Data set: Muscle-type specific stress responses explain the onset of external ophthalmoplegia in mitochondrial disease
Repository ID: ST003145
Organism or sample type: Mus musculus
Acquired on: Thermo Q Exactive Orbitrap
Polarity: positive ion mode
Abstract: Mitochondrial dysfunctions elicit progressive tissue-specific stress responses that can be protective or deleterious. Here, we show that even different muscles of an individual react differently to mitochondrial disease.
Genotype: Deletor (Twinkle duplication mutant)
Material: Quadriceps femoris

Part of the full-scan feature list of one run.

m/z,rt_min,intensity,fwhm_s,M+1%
214.123,2.23,6.2e5,14,-
189.112,2.23,5.6e5,9,-
276.145,2.23,5.5e5,16,-
298.187,2.23,5.5e5,13,-
127.112,2.23,4.7e5,20,-
168.139,2.23,4.4e5,22,-
230.248,2.23,4.1e5,10,-
248.186,2.23,3.7e5,27,-
319.260,2.23,3.4e5,10,-
268.154,2.23,3.2e5,9,-
241.105,2.23,2.7e5,9,-
186.149,2.25,9.0e5,15,-
240.144,2.25,6.3e5,9,-
191.128,2.25,5.4e5,10,-
220.134,2.25,4.4e5,16,-
223.118,2.25,4.4e5,7,-
208.155,2.25,3.7e5,12,-
212.129,2.25,3.4e5,20,-
157.086,2.27,2.0e6,10,-
210.112,2.27,7.3e5,20,-
165.128,2.27,6.6e5,15,-
85.065,2.27,5.3e5,26,-
181.086,2.27,5.3e5,19,-
194.154,2.27,4.8e5,14,-
252.144,2.27,4.5e5,6,-
237.133,2.27,3.4e5,7,-
226.144,2.27,3.3e5,22,-
371.228,2.27,3.1e5,6,-
257.222,2.27,3.0e5,5,-
280.167,2.27,3.0e5,5,-
267.180,2.27,2.6e5,5,-
197.118,2.29,1.4e6,21,-
490.286,2.29,1.2e6,10,-
190.090,2.29,9.9e5,9,-
254.160,2.29,8.5e5,12,-
164.107,2.29,8.2e5,17,-
184.133,2.29,8.1e5,21,-
292.176,2.29,7.8e5,10,-
226.165,2.29,6.6e5,8,-
196.170,2.29,4.8e5,19,-
